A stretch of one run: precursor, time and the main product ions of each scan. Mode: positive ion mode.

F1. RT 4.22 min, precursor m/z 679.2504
mass/charge	Rel. Int.
179.0644	0.03
337.1056	0.71
338.1079	0.18
363.1191	0.07
363.2137	0.09
365.1364	1.00
365.1909	0.05
365.2289	0.03
366.1399	0.25
367.1352	0.05
379.1608	0.03
642.2697	0.03
677.3867	0.03
677.4478	0.07

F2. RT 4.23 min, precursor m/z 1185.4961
mass/charge	Rel. Int.
167.0784	0.01
223.1314	0.01
271.1459	0.01
885.3943	0.01
945.4135	0.01
1005.4199	0.03
1065.4427	0.02
1066.4785	0.01
1125.4662	0.05
1126.4631	0.02
1127.4685	0.02
1167.8468	0.01
1181.5479	0.01
1185.4905	1.00

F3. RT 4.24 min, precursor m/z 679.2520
mass/charge	Rel. Int.
133.0844	0.03
337.1049	0.67
337.2332	0.05
338.1084	0.11
339.2504	0.04
361.2336	0.04
363.1233	0.05
365.1360	1.00
365.2341	0.08
366.1401	0.29
367.1416	0.07
367.2177	0.06
677.3948	0.05
677.4378	0.08

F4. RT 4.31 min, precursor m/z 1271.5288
mass/charge	Rel. Int.
590.3173	0.01
649.3426	0.01
911.3761	0.02
1031.4476	0.01
1091.4749	0.02
1093.4862	0.01
1151.4781	0.03
1152.4905	0.02
1211.5085	0.07
1212.5221	0.03
1213.5312	0.02
1224.2908	0.01
1267.5596	0.02
1271.5262	1.00

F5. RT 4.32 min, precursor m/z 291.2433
mass/charge	Rel. Int.
81.0646	0.09
87.0510	0.12
95.0809	0.08
107.0819	0.07
121.0979	0.13
137.1289	0.05
141.0989	0.29
149.1318	0.13
163.1461	0.06
175.1456	0.07
231.2113	0.19
232.2124	0.06
248.2370	0.16
291.2430	1.00

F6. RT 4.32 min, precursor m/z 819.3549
mass/charge	Rel. Int.
265.1007	0.06
461.2511	0.05
501.2870	0.05
505.3141	0.11
507.2884	0.10
519.2719	0.07
699.3069	0.05
759.3384	0.19
760.3082	0.06
815.4736	0.07
816.1414	0.05
817.4087	0.06
817.5170	0.05
819.3589	1.00

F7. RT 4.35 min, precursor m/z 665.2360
mass/charge	Rel. Int.
337.1051	0.70
338.1058	0.15
351.1208	1.00
352.1235	0.21
353.1266	0.03
663.3839	0.02

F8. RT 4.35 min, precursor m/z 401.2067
mass/charge	Rel. Int.
115.9569	0.08
125.0665	0.04
149.0590	0.04
220.0922	0.04
287.1998	0.05
299.2740	0.04
315.1498	0.04
345.1517	0.06
347.2682	0.04
360.1339	0.04
383.2564	0.04
399.2507	0.08
399.3007	0.11
401.2054	1.00

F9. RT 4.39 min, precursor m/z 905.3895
mass/charge	Rel. Int.
247.1211	0.06
527.2573	0.06
545.2823	0.07
579.2736	0.04
587.2849	0.04
623.2635	0.04
633.2298	0.04
785.3422	0.06
845.3670	0.18
890.6033	0.04
893.6210	0.05
903.5197	0.05
903.5836	0.05
905.3928	1.00

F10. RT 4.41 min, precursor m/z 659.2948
mass/charge	Rel. Int.
149.0588	0.02
289.1149	0.02
333.2067	0.02
337.1041	0.19
338.1103	0.04
345.1811	1.00
346.1829	0.20
357.1456	0.02
603.4052	0.02
657.3803	0.04

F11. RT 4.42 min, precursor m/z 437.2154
mass/charge	Rel. Int.
163.0771	0.10
211.0807	0.06
253.1940	0.07
275.2108	0.08
283.1802	0.06
307.1133	0.07
375.2712	0.08
416.7309	0.06
421.2720	0.09
426.6683	0.07
435.2312	0.07
435.2752	0.15
435.3064	0.18
437.2122	1.00

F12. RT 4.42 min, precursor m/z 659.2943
mass/charge	Rel. Int.
133.0852	0.15
199.1161	0.07
293.2077	0.13
297.2394	0.09
335.2212	0.08
337.1038	0.27
345.1789	1.00
346.1829	0.13
347.1605	0.14
357.1482	0.12
365.1512	0.13
637.3968	0.07
656.3783	0.06
657.3454	0.10

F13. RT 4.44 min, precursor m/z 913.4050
mass/charge	Rel. Int.
279.2170	0.08
295.1700	0.09
355.1848	0.12
415.2121	0.10
416.2072	0.11
475.2717	0.08
507.3257	0.07
599.3519	0.07
600.3775	0.07
604.3223	0.07
853.3806	0.07
909.5734	0.12
911.4993	0.10
913.4045	1.00

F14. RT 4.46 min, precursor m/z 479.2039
mass/charge	Rel. Int.
155.1489	0.02
189.1068	0.02
196.1050	0.02
221.1540	0.02
276.1942	0.02
335.2575	0.02
355.3097	0.02
388.7227	0.02
444.3589	0.02
466.8176	0.02
476.2974	0.02
477.2774	0.05
477.3185	0.07
479.2044	1.00

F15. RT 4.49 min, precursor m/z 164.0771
mass/charge	Rel. Int.
105.0296	1.00
106.0337	0.12
164.0759	0.38

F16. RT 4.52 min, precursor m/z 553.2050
mass/charge	Rel. Int.
89.0566	0.01
105.0297	0.02
133.0859	0.02
144.0774	0.01
149.0570	0.14
193.0864	0.03
333.0941	0.07
537.3393	0.02
550.3309	0.03
550.8284	0.01
551.3161	0.08
551.5720	0.04
551.6562	0.07
553.2028	1.00

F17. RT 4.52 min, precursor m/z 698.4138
mass/charge	Rel. Int.
89.0558	0.08
133.0837	0.09
144.0730	0.06
177.1085	0.07
221.1369	0.06
291.2280	0.07
311.2046	0.07
337.1076	0.08
451.2260	0.06
695.4431	0.09
696.0715	0.10
696.4206	0.17
696.7468	0.27
698.4122	1.00

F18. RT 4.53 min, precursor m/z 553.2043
mass/charge	Rel. Int.
133.0824	0.02
149.0580	0.05
177.1126	0.02
193.0824	0.02
255.2311	0.01
333.0961	0.04
388.3105	0.02
431.1686	0.02
550.3066	0.01
550.3462	0.01
551.3232	0.11
551.5687	0.02
551.6575	0.09
553.2040	1.00

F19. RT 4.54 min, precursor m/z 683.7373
mass/charge	Rel. Int.
89.0568	0.10
133.0839	0.14
177.1078	0.05
210.1158	0.06
254.1451	0.06
337.1021	0.16
338.1103	0.13
365.1349	0.20
366.1391	0.23
680.4567	0.14
681.3951	0.16
681.7498	0.21
682.0773	0.19
683.7341	1.00

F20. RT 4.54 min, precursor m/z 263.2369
mass/charge	Rel. Int.
93.0677	0.15
95.0802	0.18
97.0963	0.08
121.0997	0.12
149.1283	0.08
152.1517	0.08
165.1622	0.16
179.1783	0.11
217.0720	0.12
219.2108	0.10
241.1164	0.11
245.2209	0.44
246.2321	0.20
263.2391	1.00

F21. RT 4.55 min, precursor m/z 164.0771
mass/charge	Rel. Int.
105.0295	1.00
106.0335	0.10
164.0765	0.31

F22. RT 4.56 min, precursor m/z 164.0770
mass/charge	Rel. Int.
105.0299	1.00
106.0336	0.11
164.0770	0.37

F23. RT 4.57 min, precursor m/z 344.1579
mass/charge	Rel. Int.
105.0299	0.12
163.0737	1.00
164.0769	0.11

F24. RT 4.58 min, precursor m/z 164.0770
mass/charge	Rel. Int.
105.0298	1.00
106.0339	0.10
164.0769	0.35

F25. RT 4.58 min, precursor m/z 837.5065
mass/charge	Rel. Int.
89.0543	0.02
133.0836	0.06
166.0885	0.02
177.1102	0.04
221.1366	0.03
243.1512	0.02
247.2054	0.02
265.1636	0.01
291.2314	0.03
804.4941	0.01
834.4907	0.05
835.0204	0.21
835.5225	0.19
837.4996	1.00

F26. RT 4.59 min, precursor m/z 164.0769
mass/charge	Rel. Int.
105.0302	1.00
106.0335	0.11
164.0773	0.41

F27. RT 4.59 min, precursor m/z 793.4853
mass/charge	Rel. Int.
87.0396	0.02
89.0551	0.05
131.0679	0.02
133.0839	0.09
155.0970	0.02
177.1096	0.08
221.1382	0.05
247.2055	0.03
265.1642	0.02
291.2324	0.05
790.4637	0.04
790.9921	0.19
791.4957	0.19
793.4745	1.00

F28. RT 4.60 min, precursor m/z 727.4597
mass/charge	Rel. Int.
89.0553	0.48
133.0832	0.94
155.0972	0.19
177.1109	0.81
199.1249	0.37
221.1380	0.57
243.1507	0.28
247.2044	0.23
265.1654	0.32
291.2324	0.44
724.4249	0.28
724.9545	1.00
725.4564	0.77
725.9578	0.38

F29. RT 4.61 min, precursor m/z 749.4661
mass/charge	Rel. Int.
87.0401	0.17
89.0561	0.37
133.0839	0.63
165.0913	0.22
177.1108	0.54
199.1247	0.17
221.1377	0.50
243.1507	0.22
247.2034	0.18
265.1646	0.21
291.2324	0.46
746.4432	0.41
746.9683	1.00
747.4715	0.99

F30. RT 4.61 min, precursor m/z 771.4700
mass/charge	Rel. Int.
89.0560	0.07
133.0834	0.13
177.1097	0.09
199.1259	0.02
221.1366	0.06
232.1298	0.03
243.1505	0.06
247.2058	0.04
291.2318	0.06
335.2604	0.02
768.4507	0.04
768.9819	0.17
769.4834	0.16
771.4614	1.00

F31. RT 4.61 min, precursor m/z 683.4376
mass/charge	Rel. Int.
89.0554	0.45
133.0835	1.00
155.0974	0.31
177.1109	0.88
199.1247	0.37
221.1387	0.49
243.1523	0.30
247.2044	0.30
265.1657	0.19
291.2307	0.41
680.3990	0.37
680.9257	0.42
681.4349	0.34
681.9285	0.19

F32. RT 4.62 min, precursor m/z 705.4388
mass/charge	Rel. Int.
89.0552	0.04
133.0828	0.07
177.1111	0.05
221.1388	0.03
243.1528	0.02
247.2051	0.02
265.1647	0.02
291.2337	0.03
365.1364	1.00
366.1401	0.21
702.4088	0.02
702.9423	0.08
703.4443	0.08

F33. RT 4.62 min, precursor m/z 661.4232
mass/charge	Rel. Int.
89.0553	0.58
133.0833	1.00
155.0976	0.30
165.0902	0.22
177.1103	0.77
199.1238	0.28
221.1376	0.43
247.2058	0.29
265.1631	0.20
291.2315	0.43
365.1361	0.43
658.3835	0.29
658.9153	0.60
659.4190	0.43

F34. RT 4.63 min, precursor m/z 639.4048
mass/charge	Rel. Int.
89.0559	0.48
124.0776	0.19
133.0832	1.00
155.0966	0.20
165.0898	0.18
177.1106	0.73
199.1240	0.34
221.1385	0.43
243.1508	0.23
247.2040	0.24
291.2319	0.35
636.3774	0.32
636.9005	0.55
637.4048	0.39

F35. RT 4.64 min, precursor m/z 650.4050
mass/charge	Rel. Int.
89.0549	0.57
133.0826	1.00
166.0898	0.50
177.1109	0.61
188.1022	0.54
210.1165	0.58
232.1301	0.39
247.2046	0.43
291.2311	0.66
298.1699	0.32
333.2153	0.39
451.2295	0.35
495.2574	0.32
647.3699	0.32

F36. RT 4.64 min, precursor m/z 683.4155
mass/charge	Rel. Int.
89.0561	0.06
133.0828	0.09
177.1106	0.09
199.1247	0.04
221.1380	0.08
243.1514	0.03
247.2075	0.03
265.1650	0.04
291.2317	0.05
366.1395	0.02
680.3978	0.03
680.9269	0.11
681.4297	0.10
683.4075	1.00

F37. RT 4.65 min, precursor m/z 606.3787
mass/charge	Rel. Int.
85.0965	0.28
89.0556	0.58
133.0832	1.00
144.0750	0.27
166.0879	0.34
177.1106	0.47
188.1014	0.49
210.1172	0.43
232.1308	0.46
247.2063	0.28
254.1420	0.37
291.2339	0.41
311.2011	0.31
543.3052	0.29

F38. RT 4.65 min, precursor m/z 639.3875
mass/charge	Rel. Int.
87.0398	0.02
89.0560	0.06
133.0835	0.12
177.1106	0.09
199.1233	0.03
221.1373	0.06
243.1505	0.03
247.2054	0.02
265.1635	0.02
291.2317	0.05
636.3747	0.04
636.9020	0.11
637.4051	0.09
639.3832	1.00

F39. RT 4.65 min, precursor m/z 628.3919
mass/charge	Rel. Int.
89.0553	0.53
133.0832	1.00
166.0875	0.38
177.1116	0.57
188.1025	0.35
221.1400	0.20
232.1289	0.20
247.2070	0.21
254.1434	0.22
291.2336	0.24
303.2312	0.23
333.2149	0.24
407.2037	0.19
625.3598	0.32

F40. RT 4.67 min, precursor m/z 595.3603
mass/charge	Rel. Int.
87.0383	0.02
89.0551	0.07
121.0608	0.02
133.0830	0.13
155.0967	0.03
165.0893	0.03
177.1106	0.07
199.1246	0.02
221.1373	0.04
291.2320	0.03
592.3495	0.04
592.8795	0.07
593.3826	0.05
595.3561	1.00

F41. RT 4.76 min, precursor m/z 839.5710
mass/charge	Rel. Int.
177.1112	0.01
835.6225	0.02
836.4938	0.01
836.6230	0.02
837.5513	0.02
839.5704	1.00

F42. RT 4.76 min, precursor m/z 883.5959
mass/charge	Rel. Int.
879.6358	0.03
880.5178	0.01
880.6530	0.02
881.5735	0.01
883.5964	1.00

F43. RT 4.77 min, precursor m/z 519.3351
mass/charge	Rel. Int.
133.0831	0.03
517.3720	1.00
519.3326	0.33

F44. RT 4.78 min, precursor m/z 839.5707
mass/charge	Rel. Int.
835.6197	0.02
836.6226	0.01
837.5479	0.01
839.5701	1.00

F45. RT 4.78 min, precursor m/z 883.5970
mass/charge	Rel. Int.
133.0823	0.01
879.6476	0.02
880.6503	0.02
883.5964	1.00

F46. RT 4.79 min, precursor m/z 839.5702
mass/charge	Rel. Int.
835.6193	0.02
836.6171	0.01
837.5498	0.01
839.5697	1.00

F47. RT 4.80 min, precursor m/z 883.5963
mass/charge	Rel. Int.
879.6451	0.02
880.6476	0.01
883.5958	1.00

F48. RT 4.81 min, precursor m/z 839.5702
mass/charge	Rel. Int.
835.6207	0.02
836.6169	0.01
839.5696	1.00

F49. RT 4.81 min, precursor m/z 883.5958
mass/charge	Rel. Int.
862.6183	0.01
879.6433	0.03
880.6468	0.01
883.5955	1.00

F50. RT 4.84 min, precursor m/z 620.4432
mass/charge	Rel. Int.
540.0062	0.02
620.4431	1.00

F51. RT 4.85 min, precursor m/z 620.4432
mass/charge	Rel. Int.
540.0040	0.02
620.4434	1.00

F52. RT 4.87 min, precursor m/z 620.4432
mass/charge	Rel. Int.
619.4397	1.00
620.4427	0.33

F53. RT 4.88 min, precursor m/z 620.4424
mass/charge	Rel. Int.
619.4395	1.00
620.4426	0.34

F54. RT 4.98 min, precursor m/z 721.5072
mass/charge	Rel. Int.
701.5445	0.01
717.5624	0.01
719.4606	0.01
721.5066	1.00

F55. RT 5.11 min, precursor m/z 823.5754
mass/charge	Rel. Int.
215.1438	0.02
337.1020	0.02
369.2949	0.02
383.3851	0.02
507.2989	0.03
509.3174	0.02
819.4931	0.02
819.5480	0.05
819.6346	0.03
820.4741	0.02
820.5433	0.05
820.6045	0.05
821.5532	0.06
823.5732	1.00

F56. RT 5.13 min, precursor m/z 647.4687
mass/charge	Rel. Int.
89.0630	0.01
143.1059	0.02
217.1026	0.01
275.2538	0.02
337.1066	0.20
483.3599	0.01
629.4598	0.01
644.4368	0.03
644.4796	0.02
645.4249	0.05
645.4653	0.06
645.5203	0.01
645.9175	0.02
647.4714	1.00

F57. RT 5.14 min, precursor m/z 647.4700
mass/charge	Rel. Int.
99.0763	0.01
149.0566	0.01
337.1044	0.20
338.1180	0.02
407.3332	0.01
437.2986	0.01
585.3970	0.01
644.4388	0.02
644.5291	0.01
644.9587	0.01
645.3914	0.02
645.4451	0.05
645.6868	0.01
647.4698	1.00

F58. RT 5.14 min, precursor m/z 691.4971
mass/charge	Rel. Int.
133.0884	0.01
325.2646	0.01
365.1458	0.02
451.2643	0.03
510.4098	0.01
592.3801	0.01
631.4125	0.01
675.4875	0.01
688.4064	0.01
688.4609	0.03
688.5062	0.01
689.3981	0.02
689.4834	0.04
691.4965	1.00

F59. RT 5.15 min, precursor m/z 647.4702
mass/charge	Rel. Int.
149.0910	0.01
191.1434	0.01
251.1150	0.01
278.1837	0.01
303.1903	0.01
337.1012	0.10
338.1071	0.01
401.2993	0.01
439.3647	0.01
533.3397	0.01
644.4377	0.02
645.4026	0.02
645.4591	0.04
647.4695	1.00

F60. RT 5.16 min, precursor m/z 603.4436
mass/charge	Rel. Int.
133.0855	0.01
251.0473	0.01
253.1486	0.01
253.1809	0.01
262.1180	0.01
365.1346	0.02
366.1397	0.01
372.2196	0.01
383.2472	0.01
600.4172	0.03
600.9276	0.01
601.3873	0.04
601.4399	0.03
603.4443	1.00

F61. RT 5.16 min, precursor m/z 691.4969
mass/charge	Rel. Int.
229.0999	0.01
289.1803	0.01
337.1021	0.01
338.1130	0.01
380.7072	0.01
385.2314	0.01
510.4378	0.01
518.3401	0.01
688.3958	0.01
688.4648	0.03
688.5588	0.01
689.4635	0.05
689.9476	0.01
691.4961	1.00

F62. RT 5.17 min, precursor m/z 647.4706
mass/charge	Rel. Int.
151.1022	0.01
163.1417	0.01
173.0781	0.01
175.1292	0.01
177.1201	0.01
336.2619	0.01
337.1052	0.20
338.0735	0.01
338.1051	0.01
439.3559	0.01
644.4426	0.03
645.3973	0.03
645.4520	0.04
647.4703	1.00

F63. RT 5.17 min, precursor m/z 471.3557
mass/charge	Rel. Int.
189.1091	0.09
243.1345	0.05
259.2051	0.06
383.3280	0.13
384.3349	0.05
423.3238	0.06
425.3405	0.20
453.3388	1.00
454.3361	0.30
454.3762	0.06
455.3498	0.10
457.3658	0.05
469.2579	0.05
469.3428	0.20

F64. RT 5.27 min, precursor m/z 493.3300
mass/charge	Rel. Int.
147.1141	0.03
183.1762	0.03
189.1127	0.03
211.0933	0.05
385.1466	0.03
413.3277	0.10
449.2971	0.06
450.3130	0.05
473.3793	0.03
490.3192	0.03
490.3601	0.03
490.8822	0.04
491.3337	0.17
493.3291	1.00

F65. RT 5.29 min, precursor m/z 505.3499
mass/charge	Rel. Int.
133.0823	0.01
143.1232	0.02
181.0806	0.02
211.1411	0.02
213.0898	0.02
215.1427	0.01
337.1481	0.03
467.1219	0.01
489.3591	0.02
502.3764	0.30
503.2426	0.02
503.3327	0.05
503.3830	0.11
505.3518	1.00

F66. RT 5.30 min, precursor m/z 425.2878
mass/charge	Rel. Int.
109.0989	0.01
145.0975	0.01
159.1168	0.01
175.1461	0.01
180.9867	0.01
201.1603	0.01
213.1650	0.01
241.1768	0.01
283.2533	0.01
299.2129	0.01
340.2736	0.01
381.3145	0.01
423.2853	0.01
425.2889	1.00

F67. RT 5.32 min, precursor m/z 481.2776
mass/charge	Rel. Int.
89.0558	0.12
133.0837	0.08
177.1137	0.04
221.1150	0.07
285.1827	0.03
425.3461	0.07
432.3539	0.05
443.3524	0.36
444.3554	0.16
461.3610	0.12
462.3715	0.06
479.3463	0.13
479.3977	0.08
481.2771	1.00

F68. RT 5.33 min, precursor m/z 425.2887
mass/charge	Rel. Int.
135.1146	0.02
149.1252	0.04
180.9880	0.02
217.1984	0.02
279.2274	0.02
287.2038	0.03
329.2686	0.02
409.3192	0.02
409.3575	0.04
410.3568	0.03
411.3545	0.03
423.2957	0.02
423.3564	0.03
425.2871	1.00

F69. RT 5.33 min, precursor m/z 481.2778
mass/charge	Rel. Int.
133.0842	0.16
177.1144	0.10
207.0961	0.08
221.1176	0.15
293.2137	0.08
401.3444	0.09
423.1995	0.08
425.3414	0.15
443.3512	0.28
444.3633	0.09
461.3672	0.14
479.2588	0.45
479.3383	0.23
481.2776	1.00

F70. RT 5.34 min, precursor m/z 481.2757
mass/charge	Rel. Int.
133.0819	0.11
153.0868	0.13
153.1292	0.10
166.0893	0.09
207.0986	0.37
247.2129	0.11
285.2494	0.10
443.3517	0.54
444.3558	0.09
461.3658	0.17
479.2666	0.64
479.3368	0.48
479.3870	0.15
481.2783	1.00

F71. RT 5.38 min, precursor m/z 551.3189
mass/charge	Rel. Int.
171.0896	0.01
261.1117	0.02
261.2182	0.01
307.0991	0.01
449.2571	0.05
451.2677	0.01
477.2543	0.05
495.2515	0.01
496.2751	0.01
520.3665	0.01
548.3568	0.02
549.3045	0.05
549.3726	0.08
551.3197	1.00

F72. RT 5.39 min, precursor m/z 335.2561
mass/charge	Rel. Int.
148.1179	0.03
150.0602	0.04
151.0936	0.08
163.1432	0.03
167.9819	0.02
173.1307	0.03
273.2637	0.03
279.2078	0.02
307.2101	0.03
317.1767	0.04
318.2926	0.04
333.2201	0.07
333.2954	0.03
335.2592	1.00

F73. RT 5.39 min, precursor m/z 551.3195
mass/charge	Rel. Int.
89.0529	0.01
207.1504	0.01
261.1154	0.01
367.2976	0.01
449.2502	0.02
451.2649	0.01
451.2883	0.01
474.3037	0.01
477.2480	0.04
495.2516	0.01
548.3656	0.02
549.3013	0.06
549.3774	0.04
551.3204	1.00

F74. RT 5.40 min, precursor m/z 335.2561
mass/charge	Rel. Int.
109.0955	0.04
149.0506	0.03
150.0621	0.04
181.1206	0.03
222.0737	0.04
289.1002	0.04
301.2896	0.03
315.1981	0.05
333.1497	0.04
333.1726	0.08
333.2031	0.04
333.3321	0.04
335.2542	1.00

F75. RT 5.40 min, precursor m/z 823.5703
mass/charge	Rel. Int.
117.0883	0.03
184.0595	0.02
337.1245	0.04
497.3659	0.02
509.3274	0.04
511.3413	0.05
690.6957	0.02
819.5504	0.06
819.9861	0.02
820.0176	0.03
820.4650	0.03
820.5698	0.12
821.5762	0.06
823.5744	1.00

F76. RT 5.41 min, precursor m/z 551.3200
mass/charge	Rel. Int.
135.0563	0.02
138.9984	0.02
261.1058	0.02
291.1238	0.02
449.2558	0.02
451.2706	0.02
475.3379	0.02
478.2540	0.02
495.2502	0.02
496.2523	0.02
548.3889	0.04
549.3000	0.08
549.3751	0.12
551.3184	1.00

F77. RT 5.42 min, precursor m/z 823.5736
mass/charge	Rel. Int.
337.1061	0.11
365.1352	0.08
391.2879	0.04
507.2974	0.04
513.3187	0.04
819.4839	0.06
819.5817	0.21
820.4390	0.06
820.5342	0.11
820.5910	0.14
821.4780	0.05
821.5757	0.09
821.6420	0.05
823.5722	1.00

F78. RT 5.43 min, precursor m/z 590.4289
mass/charge	Rel. Int.
108.0835	0.08
109.0819	0.04
117.0881	0.21
137.1013	0.08
166.1239	0.05
175.1315	0.15
204.1521	0.10
231.1631	0.04
233.1724	0.08
411.3633	0.04
429.3721	0.06
587.4143	1.00
588.4160	0.39
590.4233	0.05

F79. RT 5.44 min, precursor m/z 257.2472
mass/charge	Rel. Int.
81.0657	0.09
85.0968	0.19
87.0397	0.06
89.0558	0.07
95.0785	0.05
97.0967	0.07
101.0554	0.11
103.0735	0.06
107.0641	0.06
131.1024	0.06
143.1044	0.06
149.1308	0.06
163.1468	0.08
257.2501	1.00

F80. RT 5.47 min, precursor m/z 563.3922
mass/charge	Rel. Int.
124.0437	0.13
165.0872	0.21
207.0994	0.20
207.1345	1.00
249.1467	0.17
251.1243	0.17
266.1443	0.22
267.1542	0.40
298.1384	0.44
299.1463	0.07
337.2335	0.09
560.4216	0.95
561.4233	0.21
563.3950	0.52

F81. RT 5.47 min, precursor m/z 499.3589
mass/charge	Rel. Int.
221.1158	0.02
227.1197	0.03
245.1327	0.04
313.2706	0.02
381.3019	0.02
441.2155	0.05
479.3555	0.03
481.3364	0.03
483.3829	0.03
496.4024	0.02
497.2122	0.02
497.2783	0.68
497.3554	0.32
499.3594	1.00

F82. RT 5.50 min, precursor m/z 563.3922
mass/charge	Rel. Int.
165.0866	0.14
207.0986	0.31
207.1347	1.00
208.1376	0.16
249.1458	0.15
251.1244	0.36
265.2523	0.20
266.1484	0.17
267.1567	0.28
283.2620	0.17
298.1371	0.35
560.4212	0.59
561.4207	0.19
563.3898	0.77

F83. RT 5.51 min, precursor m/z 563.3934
mass/charge	Rel. Int.
165.0870	0.13
207.0993	0.23
207.1357	1.00
208.1414	0.10
249.1468	0.17
251.1275	0.33
265.2527	0.32
267.1572	0.33
283.2622	0.20
298.1377	0.42
309.2747	0.10
547.5070	0.10
560.4241	0.24
563.3928	0.49

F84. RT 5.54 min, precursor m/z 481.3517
mass/charge	Rel. Int.
97.0946	0.02
189.1621	0.02
195.1005	0.02
225.1495	0.02
241.1411	0.02
286.1197	0.02
424.2466	0.02
462.3708	0.02
464.3703	0.08
465.3848	0.02
467.3454	0.02
478.3645	0.06
479.3510	0.08
481.3525	1.00

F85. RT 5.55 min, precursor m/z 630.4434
mass/charge	Rel. Int.
81.0277	0.22
117.0884	0.93
157.0984	0.35
175.1296	0.35
186.1232	1.00
215.1435	0.51
233.1757	0.23
273.1862	0.25
426.3800	0.20
447.2941	0.20
505.3393	0.25
621.4158	0.22
627.4525	0.52
628.4592	0.24

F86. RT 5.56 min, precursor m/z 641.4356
mass/charge	Rel. Int.
117.0857	0.05
133.0823	0.03
137.1060	0.03
157.1108	0.03
186.1252	0.03
244.1633	0.03
273.1874	0.04
334.6728	0.03
337.0978	0.04
465.4047	0.03
638.4975	0.06
639.4514	0.09
639.5024	0.05
641.4355	1.00

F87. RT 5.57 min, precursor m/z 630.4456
mass/charge	Rel. Int.
81.0267	0.28
99.0774	0.27
117.0867	1.00
175.1283	0.30
185.1154	0.25
186.1221	0.81
187.1281	0.38
214.1399	0.28
215.1498	0.40
233.1718	0.32
439.3679	0.26
447.2920	0.39
627.4226	0.44
627.4595	0.43

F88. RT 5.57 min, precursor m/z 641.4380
mass/charge	Rel. Int.
108.0831	0.03
117.0818	0.06
175.1322	0.08
215.1414	0.04
244.1694	0.04
325.2063	0.07
437.3257	0.04
563.3777	0.04
637.5154	0.04
638.4647	0.04
638.5138	0.04
639.4533	0.13
639.4958	0.04
641.4380	1.00

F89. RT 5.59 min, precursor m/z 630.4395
mass/charge	Rel. Int.
115.0676	0.25
117.0885	0.49
157.1186	0.22
175.1310	0.58
185.1141	1.00
186.1226	0.45
215.1458	0.31
233.1799	0.33
244.1610	0.37
273.1892	0.37
439.3606	0.22
627.4052	0.32
627.4455	0.59
628.4628	0.23

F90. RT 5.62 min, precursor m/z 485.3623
mass/charge	Rel. Int.
153.0971	0.05
169.1196	0.04
172.1872	0.05
199.1431	0.04
227.0858	0.04
319.2321	0.04
336.2369	0.04
445.3099	0.06
471.3869	0.04
482.3310	0.04
482.3670	0.09
483.3575	0.10
483.3860	0.14
485.3619	1.00

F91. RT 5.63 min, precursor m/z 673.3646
mass/charge	Rel. Int.
145.0982	0.07
337.1059	0.06
339.1768	0.07
365.1408	0.10
407.2076	0.17
469.1526	0.06
617.3177	0.09
653.4844	0.08
670.4586	0.68
670.9595	1.00
671.3342	0.07
671.4635	0.59
671.5314	0.07
673.3696	0.84

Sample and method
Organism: Homo sapiens
Mass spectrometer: maXis
Clinical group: healthy
Material: skin
Title: DrugMetabolism
MassIVE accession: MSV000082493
